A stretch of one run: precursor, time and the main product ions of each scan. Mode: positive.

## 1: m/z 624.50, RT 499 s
355.0693 65;
587.3282 40;
603.7995 36;
604.3593 97;
609.3137 56;
610.1888 100;
611.1862 70;
612.1817 40;
617.3061 33;
619.3281 86

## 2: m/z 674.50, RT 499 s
509.2578 27;
543.7711 59;
544.2758 48;
552.7725 34;
651.3026 100;
652.3040 25;
657.2887 59;
658.2864 33;
659.3248 40;
669.3093 24

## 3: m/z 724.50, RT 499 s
445.2518 30;
574.2971 42;
594.2844 23;
645.3422 100;
646.3444 47;
703.3452 23;
704.8257 35;
705.3314 27;
708.3425 25;
716.3580 23

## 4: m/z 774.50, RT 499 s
645.3386 60;
752.3157 100;
752.8077 53;
755.3538 72;
755.8444 46;
758.4083 65;
759.8508 58;
760.3404 57;
763.3267 42;
771.3436 74

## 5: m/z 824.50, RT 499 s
800.9085 11;
801.4054 10;
803.9146 6;
804.3859 8;
808.8356 36;
809.3329 28;
809.8303 14;
819.8311 8;
820.8302 6;
822.4303 100

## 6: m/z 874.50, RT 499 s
851.9305 12;
852.4380 14;
859.3438 12;
860.2498 19;
860.3831 100;
861.3908 57;
862.3850 34;
864.4406 13;
866.3849 29;
867.3935 17

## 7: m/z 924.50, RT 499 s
901.7977 37;
902.4172 40;
906.2598 75;
907.9664 39;
909.4872 45;
910.3755 100;
911.0315 45;
911.3947 51;
911.6249 40;
919.2378 52

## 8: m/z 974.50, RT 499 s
951.4732 69;
952.2552 53;
952.7419 64;
953.5151 64;
954.5061 56;
956.4280 53;
958.1693 69;
961.1223 59;
962.4064 97;
971.5798 100

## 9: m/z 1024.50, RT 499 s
1002.9139 59;
1004.5303 63;
1006.5278 38;
1008.3193 46;
1008.9726 45;
1015.3291 42;
1017.4724 100;
1018.4481 94;
1020.4952 85;
1020.5704 49

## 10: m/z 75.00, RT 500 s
53.0028 5;
53.0395 5;
55.0543 4;
58.8718 7;
59.0508 100;
60.0481 4;
60.0797 3;
61.0344 11;
65.0382 6;
69.0456 12

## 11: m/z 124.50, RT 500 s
58.0643 74;
59.0488 40;
59.0713 22;
65.0378 14;
70.0637 20;
77.0367 10;
91.0540 9;
109.0087 15;
118.0851 100;
122.0941 11

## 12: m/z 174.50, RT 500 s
79.0522 34;
86.0944 41;
105.0693 28;
135.0425 68;
135.0953 41;
149.0205 96;
157.0936 28;
162.1114 100;
163.0391 33;
170.0976 33

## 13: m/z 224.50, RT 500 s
129.0717 22;
149.0243 98;
159.0661 48;
173.0892 24;
203.0509 26;
205.1612 100;
217.1130 23;
219.1786 25;
220.1820 38;
222.1128 25

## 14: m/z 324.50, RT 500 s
112.8947 36;
173.1312 56;
227.1178 57;
255.1156 40;
273.1286 100;
274.1185 45;
302.1509 37;
303.1251 47;
315.1383 94;
317.1231 39

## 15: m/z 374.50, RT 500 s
112.8948 37;
129.0530 30;
149.0221 92;
199.9238 36;
266.9946 66;
355.0677 100;
369.1383 30;
370.1657 32;
371.0953 34;
372.0984 32

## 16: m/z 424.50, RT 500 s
207.0314 20;
221.0842 23;
285.1364 23;
295.1059 24;
405.1830 21;
411.7220 100;
412.2260 51;
412.7279 21;
413.1376 24;
414.1978 35

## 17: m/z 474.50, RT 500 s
147.0653 22;
221.0847 21;
341.0200 46;
369.1269 20;
429.0882 28;
430.0941 20;
445.1155 61;
447.1150 18;
471.1973 100;
472.2051 34

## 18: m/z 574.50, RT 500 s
133.0847 22;
547.3298 46;
548.3393 11;
555.2323 10;
564.3539 100;
565.3593 25;
566.3654 12;
569.3114 55;
570.2232 10;
570.3071 12

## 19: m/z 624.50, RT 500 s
355.0722 61;
587.3211 50;
603.7911 38;
604.3445 90;
605.3596 35;
609.3086 59;
610.1830 100;
611.1783 56;
612.1774 68;
619.3308 73

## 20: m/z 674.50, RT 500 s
341.0185 23;
544.3066 47;
552.7713 26;
651.2966 100;
652.3119 28;
657.2891 34;
660.2963 22;
669.3199 22;
671.3334 23;
672.3689 24

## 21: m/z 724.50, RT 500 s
445.2484 35;
574.2908 26;
594.2850 23;
645.3395 100;
646.3433 31;
703.3616 28;
704.8303 24;
705.3405 22;
713.3365 20;
717.3754 19

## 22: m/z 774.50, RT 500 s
645.3305 82;
752.3124 100;
752.8154 62;
753.3131 62;
755.3428 90;
758.4120 75;
759.8444 66;
763.3309 61;
768.3447 70;
771.3381 89

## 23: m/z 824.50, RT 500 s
800.8979 20;
801.3954 20;
802.4153 7;
804.3917 10;
808.8286 16;
809.3301 21;
809.8277 8;
812.3889 7;
819.8608 8;
822.4250 100

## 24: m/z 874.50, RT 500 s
851.4302 12;
851.9157 10;
858.3900 17;
860.3864 100;
861.3876 48;
862.3945 18;
863.4232 13;
864.8481 9;
866.4022 26;
867.3797 16

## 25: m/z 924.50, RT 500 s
900.9852 56;
901.3664 58;
908.2495 56;
910.3785 100;
911.3615 73;
912.0219 52;
912.2170 47;
912.3809 100;
914.1769 51;
921.4976 64

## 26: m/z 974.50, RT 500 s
951.4437 63;
953.0015 54;
953.7623 47;
954.0136 47;
957.2921 49;
959.3702 58;
962.1765 66;
962.3749 45;
963.4982 63;
964.4754 100

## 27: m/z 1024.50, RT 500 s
1002.2863 45;
1005.5270 46;
1012.4924 43;
1014.5350 32;
1015.4601 36;
1017.4444 52;
1018.4769 40;
1019.4655 46;
1020.4989 100;
1021.5093 42

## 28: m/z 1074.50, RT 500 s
1050.8339 100;
1051.4835 71;
1052.0500 50;
1053.0553 56;
1058.3827 50;
1059.4948 55;
1064.5516 46;
1065.6118 50;
1071.0547 67;
1071.4131 44

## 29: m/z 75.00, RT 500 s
53.0031 6;
53.0386 3;
55.0543 2;
59.0519 100;
60.0567 3;
60.0800 3;
61.0393 14;
64.0155 6;
69.0453 20;
72.0816 7

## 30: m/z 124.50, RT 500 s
58.0639 80;
59.0489 30;
59.0725 19;
65.0359 16;
84.0803 14;
109.0115 14;
117.0600 12;
118.0857 100;
119.0886 14;
122.0895 14

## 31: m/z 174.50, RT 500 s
103.0435 22;
133.0644 24;
135.0437 42;
143.0782 22;
149.0251 69;
157.0982 28;
159.0863 20;
160.0999 20;
162.1121 100;
163.0397 24

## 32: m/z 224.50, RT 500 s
91.0545 27;
149.0229 74;
159.0654 27;
165.0581 36;
177.0544 29;
203.0576 29;
205.1587 100;
217.1052 39;
219.1749 34;
220.1805 46

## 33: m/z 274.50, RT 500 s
117.0589 6;
121.0311 4;
149.0252 100;
150.0278 11;
180.0237 10;
205.0877 7;
222.0324 7;
223.9726 5;
265.9850 6;
267.9841 6

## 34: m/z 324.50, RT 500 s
197.9295 45;
227.1154 55;
255.1068 44;
273.1217 92;
274.1115 60;
287.1362 51;
301.1413 49;
303.0762 50;
315.1330 100;
316.1415 57

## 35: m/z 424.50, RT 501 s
207.0321 19;
221.0859 19;
244.1633 26;
285.1356 26;
399.2549 20;
407.1662 33;
411.7171 100;
412.2195 68;
412.7190 22;
414.1901 32

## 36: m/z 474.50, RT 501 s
147.0666 19;
221.0864 26;
341.0213 48;
342.0180 20;
343.0202 18;
369.1239 19;
429.0861 34;
445.1254 49;
471.1981 100;
472.1980 21

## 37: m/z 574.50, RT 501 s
133.0838 13;
547.3291 44;
548.3317 8;
555.2316 11;
559.3195 8;
561.3184 20;
564.3570 100;
565.3562 26;
569.3113 40;
570.3287 16

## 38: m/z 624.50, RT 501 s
355.0685 76;
587.3257 53;
604.3506 75;
605.3586 37;
609.3050 53;
610.1837 100;
611.1854 63;
612.1833 51;
617.2986 37;
619.3349 66

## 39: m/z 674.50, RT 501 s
429.0939 53;
543.7662 41;
544.3108 38;
651.2966 100;
652.3100 46;
653.3210 54;
657.2833 92;
659.3276 54;
669.3075 80;
671.3389 33

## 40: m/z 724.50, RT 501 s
445.2547 27;
574.2950 28;
594.2917 22;
645.3378 100;
646.3425 34;
650.8344 20;
704.8267 22;
705.3319 32;
713.3388 39;
714.3472 22

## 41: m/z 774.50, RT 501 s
752.3093 72;
752.8120 57;
755.3435 100;
755.8466 70;
758.4083 49;
759.8465 55;
760.3424 60;
763.3300 48;
764.3165 48;
771.3491 61

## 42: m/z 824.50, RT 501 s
800.9063 20;
801.4034 19;
801.9120 7;
808.8279 25;
809.3342 18;
809.8414 6;
810.3430 9;
819.8270 9;
820.3268 7;
822.4354 100

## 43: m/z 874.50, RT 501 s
851.4315 15;
851.9193 17;
860.0388 15;
860.3873 100;
860.6334 16;
860.8569 14;
861.3862 66;
862.3950 23;
866.3923 69;
867.3962 18

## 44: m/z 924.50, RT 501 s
905.2433 69;
906.2489 67;
907.8283 52;
908.4470 87;
909.2421 47;
910.3685 100;
913.4462 70;
916.2236 50;
917.7224 55;
922.0154 45

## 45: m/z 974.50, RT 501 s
951.4202 92;
951.7791 54;
952.4164 62;
954.1678 57;
954.4556 65;
961.8305 70;
962.3134 77;
964.7341 97;
966.7676 53;
970.7194 100

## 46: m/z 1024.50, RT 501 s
1000.3513 31;
1006.8428 33;
1009.4077 33;
1011.7151 33;
1017.4572 54;
1018.2704 33;
1018.4666 54;
1020.5222 100;
1021.5116 46;
1021.9239 34

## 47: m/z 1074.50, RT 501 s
1052.7614 8;
1054.3129 7;
1055.9990 8;
1058.4055 100;
1059.4150 65;
1060.4065 20;
1064.5803 9;
1065.5168 13;
1066.3143 8;
1069.7186 8

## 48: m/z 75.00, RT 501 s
51.0218 4;
53.0015 9;
55.0538 3;
59.0493 100;
60.0496 5;
60.0804 3;
61.0365 11;
65.0363 3;
69.0445 21;
72.0442 3

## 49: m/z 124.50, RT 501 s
58.0660 55;
59.0503 19;
59.0742 22;
65.0405 16;
70.0661 16;
77.0393 11;
93.0429 12;
108.0785 10;
118.0878 100;
122.0951 14

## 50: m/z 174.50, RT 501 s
70.0653 21;
93.0665 20;
105.0699 25;
117.0587 28;
135.0468 43;
135.1017 22;
149.0251 43;
162.1125 100;
163.0394 33;
163.1215 21

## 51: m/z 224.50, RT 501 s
77.0380 17;
93.0693 17;
111.1163 26;
145.1000 22;
149.0227 77;
159.0657 34;
165.0520 40;
203.1475 17;
205.1580 100;
220.1819 28

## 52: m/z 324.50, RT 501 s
173.1273 36;
197.9246 22;
201.1196 20;
227.1182 41;
255.1091 26;
273.1226 68;
274.1086 27;
301.1385 30;
315.1323 100;
319.1447 25

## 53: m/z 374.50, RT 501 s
112.8940 29;
149.0229 100;
267.0034 93;
267.9998 28;
352.1886 27;
355.0702 92;
356.0615 30;
369.1419 36;
371.0996 47;
371.2198 29

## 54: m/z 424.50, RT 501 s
110.0711 71;
120.0803 54;
221.0842 52;
257.1431 72;
285.1375 77;
399.2616 46;
407.1654 46;
409.1929 53;
411.7212 71;
414.1946 100

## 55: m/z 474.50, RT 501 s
221.0826 22;
295.1016 23;
341.0157 57;
342.0155 22;
369.1254 26;
429.0859 36;
445.1166 76;
446.1180 25;
447.1245 30;
471.1932 100

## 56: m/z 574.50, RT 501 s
133.0857 19;
547.3337 51;
548.3434 15;
553.2477 9;
561.3214 20;
564.3596 100;
565.3688 21;
567.2551 9;
569.3199 41;
570.3218 13

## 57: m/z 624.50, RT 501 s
355.0690 58;
587.3249 47;
603.7855 32;
604.3524 93;
609.3026 46;
610.1782 100;
611.1832 57;
612.1821 43;
619.3250 51;
619.4869 32

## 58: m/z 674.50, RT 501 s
429.0865 54;
543.7693 36;
544.3098 31;
645.3391 47;
651.3107 99;
657.2933 68;
659.3405 38;
664.1916 32;
666.3998 32;
669.3040 100

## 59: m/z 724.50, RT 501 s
445.2492 50;
574.2985 48;
594.2896 38;
645.3325 100;
646.3361 41;
704.8221 36;
705.3438 36;
708.3228 44;
713.3299 37;
717.3378 41

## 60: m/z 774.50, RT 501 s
574.3000 54;
645.3290 91;
752.3032 72;
753.3209 67;
755.3441 85;
755.8497 75;
759.8546 58;
760.3447 100;
763.3163 67;
768.8420 57

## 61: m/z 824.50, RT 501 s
800.9029 18;
801.4148 12;
804.3979 10;
808.8307 22;
809.3353 19;
809.8423 10;
811.8970 8;
812.3928 8;
820.3500 12;
822.4329 100

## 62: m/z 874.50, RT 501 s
758.4234 14;
851.9269 17;
852.4108 16;
860.3849 100;
860.6335 15;
861.3806 70;
862.3789 35;
866.4066 27;
866.9284 15;
867.3943 20

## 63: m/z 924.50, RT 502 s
902.4445 74;
904.0496 47;
905.4896 46;
908.2368 53;
909.4457 51;
910.0211 55;
910.3877 100;
910.5237 47;
914.3323 55;
920.9747 64

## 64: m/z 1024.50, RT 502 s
1009.3625 44;
1010.5236 37;
1011.5248 37;
1013.4896 42;
1016.5048 58;
1016.9911 54;
1017.4365 77;
1018.4753 44;
1018.8134 52;
1020.5274 100

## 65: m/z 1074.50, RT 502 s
659.2492 3;
789.2784 7;
806.2911 6;
953.3795 5;
955.3634 3;
1041.4084 3;
1058.4150 100;
1059.4088 69;
1060.4156 20;
1061.3960 7

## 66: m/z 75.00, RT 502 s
53.0034 8;
55.0556 3;
58.0673 5;
59.0509 100;
60.0515 4;
60.0807 8;
61.0422 9;
69.0456 17;
70.0648 4;
72.0804 7

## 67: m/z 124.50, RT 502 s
58.0653 78;
59.0491 28;
59.0740 25;
65.0396 13;
70.0660 22;
72.0807 13;
77.0391 14;
91.0538 14;
93.0522 19;
118.0865 100

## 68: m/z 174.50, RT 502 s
70.0644 31;
109.0613 34;
135.0440 66;
149.0244 77;
160.0979 32;
162.1123 100;
163.0415 43;
163.1183 35;
170.0925 33;
172.1026 31

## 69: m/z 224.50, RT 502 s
77.0392 34;
91.0550 28;
93.0696 25;
149.0232 86;
159.0623 41;
165.0548 39;
203.0517 32;
205.1585 100;
219.1743 32;
220.1839 23

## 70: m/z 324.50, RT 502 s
173.1304 31;
228.1038 34;
273.1241 84;
301.1428 51;
305.1607 35;
309.0994 40;
315.1374 100;
316.1359 35;
317.1166 32;
321.1367 41

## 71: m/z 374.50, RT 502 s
149.0248 88;
199.9274 35;
267.0016 62;
341.0949 34;
355.0736 100;
355.2321 43;
356.0810 36;
365.1723 34;
371.1014 44;
372.1066 79

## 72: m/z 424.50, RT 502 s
110.0717 29;
133.0876 28;
244.1692 35;
285.1334 31;
295.1050 43;
399.2561 45;
411.7185 100;
412.2225 57;
414.1884 51;
421.2401 43

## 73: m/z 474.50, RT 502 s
207.0359 29;
221.0835 32;
341.0164 100;
369.1160 44;
429.0901 47;
445.1201 82;
446.1179 42;
453.2085 29;
471.1977 97;
472.1975 31

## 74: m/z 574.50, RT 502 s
133.0869 15;
543.2934 10;
547.3334 49;
548.3397 10;
555.2476 16;
561.3237 10;
564.3636 100;
565.3686 24;
566.3674 13;
569.3154 40

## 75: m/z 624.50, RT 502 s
355.0702 46;
587.3281 38;
603.7980 49;
604.2990 39;
604.3539 77;
609.3117 79;
610.1859 100;
611.1843 62;
612.1843 70;
619.3239 64

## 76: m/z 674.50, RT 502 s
355.0652 21;
544.3011 20;
645.3309 26;
651.2972 42;
653.3259 44;
657.2891 44;
658.2972 17;
659.3090 19;
669.3068 100;
670.3044 26

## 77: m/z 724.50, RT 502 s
445.2483 27;
574.2907 24;
575.2968 22;
594.2950 26;
594.7900 23;
603.3027 25;
645.3379 100;
646.3540 26;
703.3492 23;
713.3270 23

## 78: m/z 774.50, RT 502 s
645.3275 65;
752.8060 50;
753.3229 51;
755.3464 70;
755.8530 53;
758.4065 92;
759.8455 68;
760.3405 54;
763.3095 54;
771.3337 100

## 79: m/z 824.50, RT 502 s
800.9045 21;
801.4058 18;
801.9016 10;
804.8972 7;
808.8324 26;
809.3384 21;
811.8943 11;
819.4255 8;
819.8375 8;
822.4343 100

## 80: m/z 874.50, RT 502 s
851.4329 22;
860.3787 100;
861.3882 39;
862.3859 26;
863.4301 28;
864.4426 16;
865.4459 15;
866.3935 27;
867.4066 25;
872.9512 17

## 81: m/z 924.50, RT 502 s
866.3087 93;
903.4890 56;
906.2558 56;
906.4630 68;
907.4761 100;
910.3533 54;
910.4626 73;
921.2155 68;
921.4795 91;
921.7270 64

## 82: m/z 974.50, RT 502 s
952.4004 100;
952.7200 97;
955.5083 91;
955.9639 74;
958.4798 74;
964.5084 86;
966.1840 78;
972.3614 86;
972.6450 66;
972.9777 70

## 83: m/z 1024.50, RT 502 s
880.1970 68;
999.6235 61;
1004.4506 100;
1009.2675 73;
1017.4551 84;
1018.4185 84;
1018.9125 95;
1020.5211 90;
1022.0459 73;
1022.4494 67

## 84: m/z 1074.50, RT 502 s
789.2761 3;
806.2930 3;
936.3338 3;
953.3713 4;
954.3705 3;
1058.4113 100;
1059.4153 52;
1060.4159 25;
1061.4136 8

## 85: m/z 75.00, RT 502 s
53.0030 11;
55.0556 9;
58.0299 12;
59.0500 100;
60.0472 12;
60.0817 9;
61.0404 31;
69.0450 24;
70.0645 10;
72.0797 5

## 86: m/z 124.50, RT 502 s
58.0654 75;
59.0503 20;
59.0718 24;
65.0388 17;
70.0661 16;
72.0808 10;
77.0392 11;
78.0411 10;
91.0536 10;
118.0871 100

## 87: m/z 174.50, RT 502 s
84.0781 29;
103.0423 31;
105.0680 32;
120.0809 33;
135.0402 35;
149.0226 70;
157.0936 55;
158.0923 37;
162.1100 100;
172.1111 31

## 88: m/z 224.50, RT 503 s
129.0688 29;
149.0222 100;
159.0631 37;
165.0555 30;
203.0562 27;
203.1439 31;
205.1579 97;
209.1508 34;
220.1818 35;
222.1129 34

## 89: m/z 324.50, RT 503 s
112.8966 30;
133.0863 39;
273.1245 100;
274.1182 34;
301.1413 88;
303.1605 58;
311.1993 31;
315.1371 78;
317.1160 29;
321.1324 28

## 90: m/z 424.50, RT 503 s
207.0329 22;
221.0862 18;
295.1036 23;
399.2509 35;
407.1766 21;
409.1841 23;
411.7174 100;
412.2181 87;
414.1903 25;
421.2360 23

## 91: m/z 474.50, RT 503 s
147.0630 27;
221.0844 35;
341.0153 87;
343.0133 25;
369.1205 38;
429.0882 55;
445.1144 88;
446.1218 30;
471.1935 100;
472.2024 30

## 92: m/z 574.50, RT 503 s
133.0873 10;
547.3324 37;
548.3349 13;
551.6920 12;
552.1937 9;
555.2380 12;
564.3610 100;
565.3668 38;
566.3596 15;
569.3075 35

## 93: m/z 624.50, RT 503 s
355.0709 64;
356.0703 25;
587.3252 29;
603.7948 23;
604.3531 35;
610.1833 100;
611.1849 47;
612.1774 47;
613.1702 24;
619.3229 34

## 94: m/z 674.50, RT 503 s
544.2711 14;
645.3351 10;
651.3000 13;
652.3084 10;
653.3395 25;
657.3033 13;
659.3076 9;
669.3102 100;
670.3182 23;
671.3195 26

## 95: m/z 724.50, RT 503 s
445.2549 26;
574.3033 30;
594.2914 31;
645.3450 100;
646.3403 41;
647.3442 21;
705.3398 19;
707.3619 20;
713.3362 22;
718.3275 20

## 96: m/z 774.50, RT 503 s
574.2933 46;
645.3293 81;
752.3107 58;
752.8049 50;
755.3491 45;
755.8489 47;
758.4089 83;
759.8451 100;
760.3517 94;
770.8472 50

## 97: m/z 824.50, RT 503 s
800.9042 14;
801.4045 16;
801.9084 12;
805.3859 11;
808.8315 26;
809.3332 19;
809.8279 12;
811.9020 11;
820.3525 13;
822.4321 100

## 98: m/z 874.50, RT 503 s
851.4355 32;
851.9234 22;
856.4078 37;
857.4243 25;
860.3897 100;
861.3942 40;
863.4300 22;
867.4009 31;
868.3615 20;
869.4115 27

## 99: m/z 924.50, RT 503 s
906.4288 59;
908.2963 82;
910.4075 87;
911.3676 79;
912.3334 65;
913.5535 64;
915.9387 55;
920.9775 82;
921.2131 100;
921.4836 85

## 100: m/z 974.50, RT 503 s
951.9604 90;
952.3712 92;
953.3518 80;
953.9531 78;
954.2224 85;
954.4697 100;
954.7359 63;
954.9744 75;
955.2186 80;
955.9258 66

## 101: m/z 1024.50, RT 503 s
1006.9881 47;
1012.4941 87;
1014.3985 43;
1014.6864 51;
1017.4352 100;
1018.4658 75;
1019.9880 47;
1020.5348 75;
1021.9489 47;
1022.2444 47

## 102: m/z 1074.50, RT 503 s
789.2758 3;
806.2988 4;
953.3735 4;
954.3655 3;
1058.4097 100;
1059.4113 61;
1060.4130 22;
1061.4137 6;
1071.2981 3;
1071.5363 3

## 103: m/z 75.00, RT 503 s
53.0028 16;
58.0677 5;
59.0514 100;
60.0445 11;
60.0823 5;
61.0338 16;
65.0395 5;
69.0456 22;
70.0658 5;
73.0469 3

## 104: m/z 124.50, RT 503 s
58.0649 70;
59.0493 30;
59.0710 26;
65.0381 22;
70.0638 25;
72.0803 16;
73.0649 15;
118.0854 100;
119.0857 14;
121.0276 16

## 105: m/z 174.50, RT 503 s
73.0630 26;
105.0705 20;
132.0941 17;
135.0447 40;
149.0251 41;
156.0788 17;
157.0919 24;
161.0962 23;
162.1138 100;
163.0403 27

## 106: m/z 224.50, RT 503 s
77.0377 27;
91.0536 30;
93.0679 26;
149.0223 79;
159.0655 40;
165.0546 49;
177.0531 26;
205.1579 100;
220.1798 28;
222.1102 34

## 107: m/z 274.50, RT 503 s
117.0580 8;
121.0298 8;
143.0757 4;
149.0241 100;
150.0269 12;
152.0294 4;
180.0215 11;
205.0841 5;
222.0302 6;
223.9707 4

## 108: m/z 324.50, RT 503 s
173.1254 28;
273.1243 53;
274.1076 30;
287.1451 30;
301.1356 57;
307.1111 35;
315.1333 100;
316.1331 35;
317.1158 29;
319.1481 42

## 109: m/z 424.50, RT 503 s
110.0691 63;
207.0300 100;
221.0830 63;
285.1327 52;
295.1072 78;
409.1768 54;
411.7165 88;
412.2223 51;
414.1918 69;
421.2390 62

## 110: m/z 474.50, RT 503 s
147.0660 34;
221.0855 39;
341.0211 98;
342.0248 34;
369.1208 33;
429.0912 47;
430.0936 33;
445.1166 90;
446.1213 39;
471.2014 100

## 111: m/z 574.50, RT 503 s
133.0847 15;
547.3354 32;
550.3300 11;
552.1915 16;
563.4136 12;
564.3627 100;
565.3650 36;
567.2371 12;
569.3128 47;
570.3170 12

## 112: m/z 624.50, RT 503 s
355.0709 60;
574.2924 31;
603.7910 28;
604.3483 49;
609.2986 34;
610.1789 100;
611.1785 69;
612.1802 42;
613.1801 22;
619.3299 25

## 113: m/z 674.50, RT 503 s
341.0190 8;
429.0893 8;
645.3138 8;
651.3036 14;
653.3312 41;
654.3395 14;
657.2809 11;
669.3091 100;
670.3183 39;
671.3122 13

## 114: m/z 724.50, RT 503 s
445.2513 35;
574.3029 36;
594.2928 32;
603.2988 24;
645.3399 100;
646.3406 57;
703.3586 31;
707.3677 36;
707.8657 23;
721.3121 23

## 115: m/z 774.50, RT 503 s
645.3284 70;
752.3089 59;
755.3447 84;
758.0494 54;
758.3981 100;
759.8469 70;
760.3470 84;
760.8461 55;
768.8534 55;
769.3451 67

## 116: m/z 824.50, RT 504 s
800.9158 16;
801.4078 12;
803.8690 9;
808.8349 26;
809.3340 27;
809.8447 10;
812.3945 8;
819.8508 11;
820.8256 9;
822.4324 100

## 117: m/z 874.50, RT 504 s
857.0333 27;
857.2388 23;
857.4235 22;
860.3820 100;
861.3873 53;
862.0176 17;
862.3885 23;
863.4086 23;
866.2145 16;
869.4189 17

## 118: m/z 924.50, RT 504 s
907.2745 69;
911.3989 97;
913.4643 71;
915.4741 76;
916.9081 62;
917.2176 71;
920.0653 62;
920.4501 65;
920.9769 76;
921.2233 100

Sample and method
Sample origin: Homo sapiens
Acquired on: TripleTOF 5600+
Material: serum
Clinical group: NASH without carcinoma
Method: SWATH positive mode
Title: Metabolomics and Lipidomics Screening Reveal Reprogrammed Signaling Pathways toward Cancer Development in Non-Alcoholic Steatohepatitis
